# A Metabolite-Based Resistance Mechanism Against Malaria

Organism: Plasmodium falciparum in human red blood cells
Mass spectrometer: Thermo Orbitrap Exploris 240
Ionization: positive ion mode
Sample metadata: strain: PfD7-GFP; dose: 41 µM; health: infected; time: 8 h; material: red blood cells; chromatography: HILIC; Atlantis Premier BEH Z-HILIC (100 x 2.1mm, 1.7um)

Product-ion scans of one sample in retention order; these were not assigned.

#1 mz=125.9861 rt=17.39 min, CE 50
45.9886(45)
47.5005(45)
62.7319(42)
64.1122(42)
71.5872(43)
71.6775(46)
78.3102(47)
108.0444(100)

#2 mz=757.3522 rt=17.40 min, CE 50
84.0809(68)
86.0963(71)
110.0719(100)
133.1578(45)
205.8636(40)
274.7039(43)
567.2216(47)

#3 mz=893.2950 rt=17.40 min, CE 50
884.4905(100)

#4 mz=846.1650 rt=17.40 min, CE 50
110.0714(100)
120.0813(37)
129.1033(38)
300.2388(33)
396.7073(37)
808.9296(39)

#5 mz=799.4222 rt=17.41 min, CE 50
865.4227(96)
2325.0044(100)

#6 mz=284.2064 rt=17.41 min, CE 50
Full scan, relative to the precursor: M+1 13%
101.6302(100)
213.4858(82)
232.4260(90)

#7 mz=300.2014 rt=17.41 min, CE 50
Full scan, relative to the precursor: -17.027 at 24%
77.6122(92)
89.0602(100)
99.9848(92)
188.3131(84)
196.3634(80)
220.3135(81)
228.4207(95)

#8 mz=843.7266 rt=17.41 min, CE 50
110.0711(100)
120.0808(30)
123.2559(12)
129.1031(18)
224.5009(9)

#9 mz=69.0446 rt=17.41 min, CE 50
43.4952(8)
51.2908(8)
51.9021(7)
59.2254(7)
69.0446(100)

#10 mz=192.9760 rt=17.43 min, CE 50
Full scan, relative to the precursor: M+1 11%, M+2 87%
44.7392(83)
67.2998(71)
69.7318(72)
71.1334(66)
94.1359(75)
99.7750(71)
107.9603(100)
119.8724(78)
120.5249(73)
121.7472(68)

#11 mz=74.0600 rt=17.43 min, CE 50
46.0651(100)

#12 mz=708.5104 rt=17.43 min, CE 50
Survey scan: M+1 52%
248.0674(26)
327.0797(65)
329.0964(26)
369.7458(34)
383.1405(70)
439.2041(60)
495.2663(100)
551.3305(80)
611.0884(28)
683.8724(28)

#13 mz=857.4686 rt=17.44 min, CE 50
514.3974(100)

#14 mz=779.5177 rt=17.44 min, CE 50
418.6937(100)
669.6732(85)

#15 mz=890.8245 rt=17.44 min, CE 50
656.3702(100)

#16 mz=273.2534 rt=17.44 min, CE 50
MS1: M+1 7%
62.3760(62)
157.2211(83)
168.5058(75)
180.0799(100)
204.9942(66)
230.0251(76)
248.6309(67)

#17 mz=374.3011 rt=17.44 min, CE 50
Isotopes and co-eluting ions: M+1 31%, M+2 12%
58.7141(89)
73.7344(86)
78.3360(100)
113.1958(100)
116.8259(87)
133.1927(100)
191.3457(92)

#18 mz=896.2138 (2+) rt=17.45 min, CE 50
300.0102(75)
405.2747(81)
437.1085(71)
1600.0266(100)

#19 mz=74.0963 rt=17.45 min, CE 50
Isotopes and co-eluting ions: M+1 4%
46.0651(11)
74.0964(100)

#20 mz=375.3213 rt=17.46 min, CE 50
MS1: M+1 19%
63.9215(98)
94.5641(100)
101.1379(100)
219.0640(98)

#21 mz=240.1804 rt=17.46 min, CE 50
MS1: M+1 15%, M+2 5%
57.4989(93)
66.9471(98)
102.4384(81)
144.1799(96)
191.6915(100)
217.3362(91)

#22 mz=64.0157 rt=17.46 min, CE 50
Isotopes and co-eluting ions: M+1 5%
49.3594(100)
55.4497(78)
60.3716(82)

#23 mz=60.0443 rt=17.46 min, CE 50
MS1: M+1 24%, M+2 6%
42.0338(2)
43.0178(35)
60.0443(100)

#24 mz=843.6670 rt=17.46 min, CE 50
406.1865(82)
427.7393(90)
439.5522(79)
505.4319(88)
586.0751(88)
590.4512(86)
766.0487(83)
797.4474(100)
798.8497(92)
828.0938(94)

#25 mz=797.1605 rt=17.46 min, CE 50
84.0809(73)
110.0714(100)
120.0817(52)
513.2242(46)

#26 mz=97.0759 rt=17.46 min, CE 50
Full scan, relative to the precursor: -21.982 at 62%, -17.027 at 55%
44.5721(10)
45.6248(9)
57.4730(10)
64.8581(11)
97.0760(100)

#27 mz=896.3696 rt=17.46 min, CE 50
120.0813(100)
183.0870(83)
209.7828(69)
255.9951(78)
298.1459(83)
686.6389(96)

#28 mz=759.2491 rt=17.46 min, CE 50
95.0778(63)
110.0718(100)
180.3786(52)
252.2909(52)

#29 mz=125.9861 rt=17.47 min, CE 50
67.3648(91)
101.8432(100)
106.6655(96)

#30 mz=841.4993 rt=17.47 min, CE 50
410.0029(92)
420.8181(85)
422.5213(82)
504.8734(100)
593.4449(86)
600.2408(90)
677.6246(83)
694.4280(83)
724.2097(83)
792.1093(89)

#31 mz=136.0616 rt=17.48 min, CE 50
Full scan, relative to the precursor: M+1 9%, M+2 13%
78.9385(9)
136.0616(100)

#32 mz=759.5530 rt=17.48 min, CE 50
87.5168(100)
92.3224(73)
172.3221(69)
228.4336(76)
306.0190(85)
324.3648(74)
748.7095(77)

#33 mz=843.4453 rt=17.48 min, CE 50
551.2352(100)

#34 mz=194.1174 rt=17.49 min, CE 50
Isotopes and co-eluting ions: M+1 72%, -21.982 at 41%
58.0653(27)
107.0494(20)
135.0441(100)
178.1965(7)
194.1176(49)

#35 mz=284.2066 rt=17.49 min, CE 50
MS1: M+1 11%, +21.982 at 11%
53.7975(82)
67.9761(91)
80.0407(100)
124.7909(88)
148.2524(99)
151.2088(90)
159.1983(90)
169.2806(90)

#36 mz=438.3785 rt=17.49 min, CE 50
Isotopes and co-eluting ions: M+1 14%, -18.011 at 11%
94.6031(87)
94.8234(100)
177.8828(87)
211.4003(97)

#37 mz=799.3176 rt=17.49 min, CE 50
86.0966(44)
110.0714(100)
136.4546(42)
305.7519(41)

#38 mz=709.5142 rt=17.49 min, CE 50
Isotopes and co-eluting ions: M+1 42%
214.8777(54)
328.0754(73)
388.4002(65)
440.2070(98)
552.3367(100)
608.3969(76)

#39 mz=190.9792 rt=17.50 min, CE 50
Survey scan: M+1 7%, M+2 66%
44.6870(42)
44.9967(47)
51.1133(49)
55.8071(48)
105.9630(100)
146.7231(43)

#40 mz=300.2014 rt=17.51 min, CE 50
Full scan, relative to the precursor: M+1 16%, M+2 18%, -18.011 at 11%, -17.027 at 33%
53.8426(82)
54.5798(83)
71.9755(84)
143.9371(94)
164.2181(90)
266.5567(85)
291.1538(100)

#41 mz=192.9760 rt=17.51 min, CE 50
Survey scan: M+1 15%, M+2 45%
49.5139(77)
54.5436(77)
55.5292(75)
61.9064(100)
71.5298(77)
94.4014(92)
108.4117(82)
169.9087(77)
187.6047(73)

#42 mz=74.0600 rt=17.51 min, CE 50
46.0651(100)

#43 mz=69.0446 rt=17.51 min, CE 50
62.3638(13)
69.0447(100)

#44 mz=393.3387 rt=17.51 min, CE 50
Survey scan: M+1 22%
56.0261(28)
126.0702(34)
201.8054(30)
322.2526(100)

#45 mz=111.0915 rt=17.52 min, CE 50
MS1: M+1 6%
70.0651(19)
111.0916(100)

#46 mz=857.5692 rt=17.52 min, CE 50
533.6120(100)

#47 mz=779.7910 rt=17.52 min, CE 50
510.2431(100)

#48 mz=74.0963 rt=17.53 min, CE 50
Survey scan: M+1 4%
46.0651(11)
74.0964(100)

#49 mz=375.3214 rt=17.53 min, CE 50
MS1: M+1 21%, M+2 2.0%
202.0319(100)

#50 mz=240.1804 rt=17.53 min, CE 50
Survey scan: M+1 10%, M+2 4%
50.4236(73)
51.0332(77)
63.2338(88)
88.7257(87)
89.0596(92)
134.1478(100)

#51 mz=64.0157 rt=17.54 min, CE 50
57.2948(96)
58.8691(93)
61.4920(100)
61.8715(97)

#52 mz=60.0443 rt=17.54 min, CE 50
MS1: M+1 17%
42.0339(2)
43.0178(36)
60.0444(100)

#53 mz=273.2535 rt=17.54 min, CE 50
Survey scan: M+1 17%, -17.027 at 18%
52.9652(98)
86.3251(81)
91.6383(96)
129.2090(100)
180.0797(93)
188.4864(83)

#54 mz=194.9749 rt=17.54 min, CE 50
45.0335(100)
61.0398(20)
89.0600(45)
109.9589(23)

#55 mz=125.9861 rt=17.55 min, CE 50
41.9848(51)
50.9785(50)
55.9981(46)
108.0448(100)

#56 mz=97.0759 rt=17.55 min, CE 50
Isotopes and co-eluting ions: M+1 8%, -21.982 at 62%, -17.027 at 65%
49.9563(12)
72.0393(12)
72.3316(11)
97.0759(100)

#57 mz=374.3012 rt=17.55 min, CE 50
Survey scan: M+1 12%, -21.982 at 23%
96.4884(88)
112.2421(87)
128.0549(92)
128.9424(90)
153.4359(84)
172.4451(90)
174.5878(94)
253.9067(100)
278.5665(88)

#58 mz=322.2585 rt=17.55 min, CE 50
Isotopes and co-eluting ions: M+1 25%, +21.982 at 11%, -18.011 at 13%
64.7928(89)
70.4081(100)
256.4970(93)

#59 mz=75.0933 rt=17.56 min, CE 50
41.5087(24)
41.9690(25)
42.0108(25)
46.0650(91)
47.0683(100)
47.0707(24)
49.2076(23)
50.1348(25)
50.4695(29)
64.4973(27)

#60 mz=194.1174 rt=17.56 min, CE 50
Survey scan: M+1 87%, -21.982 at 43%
58.0652(33)
63.0414(9)
107.0499(23)
135.0439(100)
194.1173(87)

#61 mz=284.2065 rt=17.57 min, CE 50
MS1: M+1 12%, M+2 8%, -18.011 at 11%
74.6103(89)
85.0068(100)
141.7785(93)
243.3832(98)
252.1396(99)

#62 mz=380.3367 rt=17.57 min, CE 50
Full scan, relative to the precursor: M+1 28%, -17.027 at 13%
59.3923(100)
60.0123(97)

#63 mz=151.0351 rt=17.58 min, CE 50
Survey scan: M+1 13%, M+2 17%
45.0336(100)
68.9822(39)
82.0137(52)
128.0192(70)

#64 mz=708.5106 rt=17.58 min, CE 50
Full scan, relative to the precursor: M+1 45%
94.0496(15)
327.0791(56)
383.1413(68)
439.2042(46)
495.2648(100)
521.8453(13)
551.3273(55)
607.3934(36)

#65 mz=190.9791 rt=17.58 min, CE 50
60.7405(48)
79.2387(52)
105.9632(100)
176.8342(47)

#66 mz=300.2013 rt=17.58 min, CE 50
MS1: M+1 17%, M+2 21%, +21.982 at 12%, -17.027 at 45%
98.1334(100)
98.9803(87)
105.0875(82)
293.9142(93)

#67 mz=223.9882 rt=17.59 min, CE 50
106.9570(100)
121.3552(94)
131.4660(92)

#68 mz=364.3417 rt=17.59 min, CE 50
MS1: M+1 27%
61.4223(80)
68.5299(88)
72.5349(79)
82.6452(82)
141.6835(82)
146.0457(100)
160.9877(90)
177.1644(94)
225.2901(79)
228.4313(89)

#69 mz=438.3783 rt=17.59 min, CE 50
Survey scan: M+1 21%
61.4238(94)
89.0599(88)
134.8755(100)
149.2223(92)
278.7269(78)

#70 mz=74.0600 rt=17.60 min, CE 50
46.0651(100)

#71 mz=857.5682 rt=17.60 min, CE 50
1354.1787(89)
1649.1697(100)

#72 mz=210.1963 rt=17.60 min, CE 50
61.5500(68)
62.4117(65)
69.5183(69)
105.1339(70)
107.8144(81)
139.1228(100)
168.2363(73)
205.2365(74)

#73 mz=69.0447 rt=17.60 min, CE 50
41.4080(15)
42.6799(13)
50.0578(17)
61.6220(14)
69.0447(100)

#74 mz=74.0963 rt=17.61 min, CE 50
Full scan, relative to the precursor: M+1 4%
46.0651(10)
74.0964(100)

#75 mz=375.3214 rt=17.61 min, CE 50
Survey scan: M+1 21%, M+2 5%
105.9972(96)
261.2985(97)
304.0855(96)
362.3831(100)

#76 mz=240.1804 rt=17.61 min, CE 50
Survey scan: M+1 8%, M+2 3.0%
81.7106(95)
97.9785(96)
109.4163(100)
111.7597(94)
140.3646(99)

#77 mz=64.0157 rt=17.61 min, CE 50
58.6800(100)

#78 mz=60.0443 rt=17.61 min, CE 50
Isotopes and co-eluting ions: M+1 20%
42.0337(2)
43.0178(38)
60.0443(100)

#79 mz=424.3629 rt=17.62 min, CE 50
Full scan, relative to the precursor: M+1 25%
60.1123(85)
70.3330(100)
74.5786(83)
82.7986(91)
229.4297(97)

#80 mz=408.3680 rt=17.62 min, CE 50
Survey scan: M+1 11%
90.0249(75)
187.9196(73)
188.0940(100)
194.7943(72)
250.2384(86)
333.0227(85)

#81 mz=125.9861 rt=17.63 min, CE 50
46.9421(98)
51.0576(87)
53.0274(100)

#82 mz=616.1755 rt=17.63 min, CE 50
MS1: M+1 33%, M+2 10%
121.9583(15)
354.7667(18)
497.1438(42)
498.1507(76)
557.1635(100)
616.1783(89)

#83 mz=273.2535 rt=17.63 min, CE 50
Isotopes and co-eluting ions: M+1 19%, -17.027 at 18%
167.0722(68)
171.0319(59)
180.0807(100)
182.9998(62)

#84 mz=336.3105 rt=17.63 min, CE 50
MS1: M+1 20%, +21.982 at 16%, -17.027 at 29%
54.0868(91)
75.4172(91)
82.3160(100)
83.3882(98)
101.2381(88)
104.5427(89)
112.3641(99)
112.5615(96)
166.6039(88)
188.0381(89)

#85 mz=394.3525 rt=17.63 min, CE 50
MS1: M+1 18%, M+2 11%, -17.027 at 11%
60.0716(100)
93.0541(80)
226.3960(93)
323.2561(92)

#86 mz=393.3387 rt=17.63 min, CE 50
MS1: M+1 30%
61.1761(23)
61.7668(20)
70.8055(22)
251.1658(24)
255.4357(21)
322.2521(100)
331.6859(21)

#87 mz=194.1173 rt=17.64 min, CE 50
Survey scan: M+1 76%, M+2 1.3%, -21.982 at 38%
58.0651(24)
107.0492(25)
135.0439(100)
194.1170(48)

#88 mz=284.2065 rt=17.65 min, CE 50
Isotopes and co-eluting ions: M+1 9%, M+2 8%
88.0636(100)
95.1012(96)
152.8725(95)
242.4553(96)

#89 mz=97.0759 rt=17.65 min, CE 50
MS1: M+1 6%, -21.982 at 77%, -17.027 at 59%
52.8188(12)
92.8475(11)
94.9930(13)
97.0760(100)

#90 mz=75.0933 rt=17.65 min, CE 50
41.2508(32)
43.6036(30)
46.0649(80)
47.0684(100)
51.8949(33)
54.4896(30)

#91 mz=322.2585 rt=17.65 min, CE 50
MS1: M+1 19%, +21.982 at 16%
50.1131(90)
62.2453(96)
94.3548(100)
250.2344(83)
313.1511(91)
322.2566(87)

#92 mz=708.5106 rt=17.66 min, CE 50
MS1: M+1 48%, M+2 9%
131.0466(23)
181.0774(19)
320.1770(17)
327.0779(99)
383.1412(67)
439.2030(53)
495.2682(100)
551.3287(82)
607.3926(46)

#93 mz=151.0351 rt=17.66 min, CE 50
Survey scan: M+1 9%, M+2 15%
40.0151(50)
45.0334(85)
68.9825(71)
82.0136(75)
94.1245(44)
99.0562(47)
110.0089(79)
128.0197(100)

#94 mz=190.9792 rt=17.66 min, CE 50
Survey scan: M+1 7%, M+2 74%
69.7537(65)
105.9635(100)
107.5128(62)
119.0322(74)
133.8492(73)
135.7781(69)

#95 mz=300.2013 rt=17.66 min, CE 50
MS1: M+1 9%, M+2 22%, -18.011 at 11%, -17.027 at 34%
59.6507(93)
89.0596(100)

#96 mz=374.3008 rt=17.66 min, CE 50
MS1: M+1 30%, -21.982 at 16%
78.0405(86)
141.9494(90)
182.1342(87)
226.1162(100)
266.2067(79)

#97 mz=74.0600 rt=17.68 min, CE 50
46.0651(100)

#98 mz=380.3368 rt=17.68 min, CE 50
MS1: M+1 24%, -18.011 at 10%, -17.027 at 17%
57.7287(95)
118.2080(95)
131.3429(100)

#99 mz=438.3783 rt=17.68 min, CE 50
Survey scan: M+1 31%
73.7898(89)
87.2000(84)
87.4967(79)
133.0872(100)
134.7431(76)
247.2959(84)
349.7977(79)

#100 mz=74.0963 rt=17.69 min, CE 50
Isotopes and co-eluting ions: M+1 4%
46.0650(11)
74.0964(100)

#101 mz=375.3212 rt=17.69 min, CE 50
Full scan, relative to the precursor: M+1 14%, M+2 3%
69.3295(86)
89.4950(86)
130.3710(92)
177.5954(96)
361.8878(88)
372.5969(100)

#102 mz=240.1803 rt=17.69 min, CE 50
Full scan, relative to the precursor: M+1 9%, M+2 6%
61.1515(97)
62.5533(92)
66.9915(94)
92.8293(85)
166.4764(97)
202.3981(100)

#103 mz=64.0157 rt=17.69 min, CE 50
46.8555(100)
54.1522(77)
58.5602(88)

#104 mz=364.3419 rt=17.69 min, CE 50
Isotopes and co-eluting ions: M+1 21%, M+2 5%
61.5531(98)
93.6669(96)
95.2130(95)
109.9870(100)

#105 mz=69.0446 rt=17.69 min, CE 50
43.3509(10)
63.2755(11)
69.0447(100)

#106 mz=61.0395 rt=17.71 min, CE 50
44.0131(18)
55.5690(15)
59.2752(13)
61.0397(100)

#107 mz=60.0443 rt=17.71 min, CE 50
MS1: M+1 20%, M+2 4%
40.0014(1)
42.0338(2)
43.0178(35)
60.0443(100)

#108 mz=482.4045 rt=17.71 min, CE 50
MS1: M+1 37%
64.7610(85)
65.3758(80)
89.7215(100)
94.1544(94)
95.5278(81)
130.9234(87)
293.1847(85)

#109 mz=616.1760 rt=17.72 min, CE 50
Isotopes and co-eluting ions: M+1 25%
265.0417(16)
497.1431(51)
498.1535(67)
507.7806(18)
557.1687(64)
616.1728(100)

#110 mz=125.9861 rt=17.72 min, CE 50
63.9987(74)
66.0812(63)
108.0451(100)

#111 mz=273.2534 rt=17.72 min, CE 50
54.4432(52)
89.4370(58)
121.0221(72)
180.0810(100)
195.6539(67)
269.4474(54)

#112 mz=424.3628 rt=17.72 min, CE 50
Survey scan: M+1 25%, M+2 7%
62.7162(80)
63.8969(92)
72.5867(81)
144.1279(100)
189.4846(88)
264.7121(82)

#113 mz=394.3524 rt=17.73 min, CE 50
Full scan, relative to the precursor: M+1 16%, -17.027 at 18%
126.7647(74)
149.4087(72)
223.0760(85)
272.8105(100)

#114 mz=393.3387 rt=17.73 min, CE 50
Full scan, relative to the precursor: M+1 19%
78.8876(17)
181.2178(18)
251.1678(20)
322.2537(100)

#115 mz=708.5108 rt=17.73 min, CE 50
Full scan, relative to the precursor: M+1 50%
265.7812(18)
327.0775(81)
383.1414(57)
439.2044(66)
495.2680(100)
551.3307(87)
607.3950(34)

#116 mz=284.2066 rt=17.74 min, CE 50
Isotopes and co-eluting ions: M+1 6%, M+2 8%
93.3201(100)
94.0510(71)
98.4068(92)
197.3254(69)
204.3536(78)

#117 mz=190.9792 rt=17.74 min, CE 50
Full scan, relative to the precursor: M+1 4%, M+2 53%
45.4588(56)
58.3458(58)
63.6872(63)
67.2920(58)
67.3475(53)
100.6927(62)
105.9629(100)
122.3296(60)

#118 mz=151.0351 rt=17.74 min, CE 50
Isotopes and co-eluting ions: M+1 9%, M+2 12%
45.0334(100)
64.9774(25)
82.0141(38)
86.9937(26)
89.0599(30)
105.8937(28)
128.0195(34)
147.8792(28)
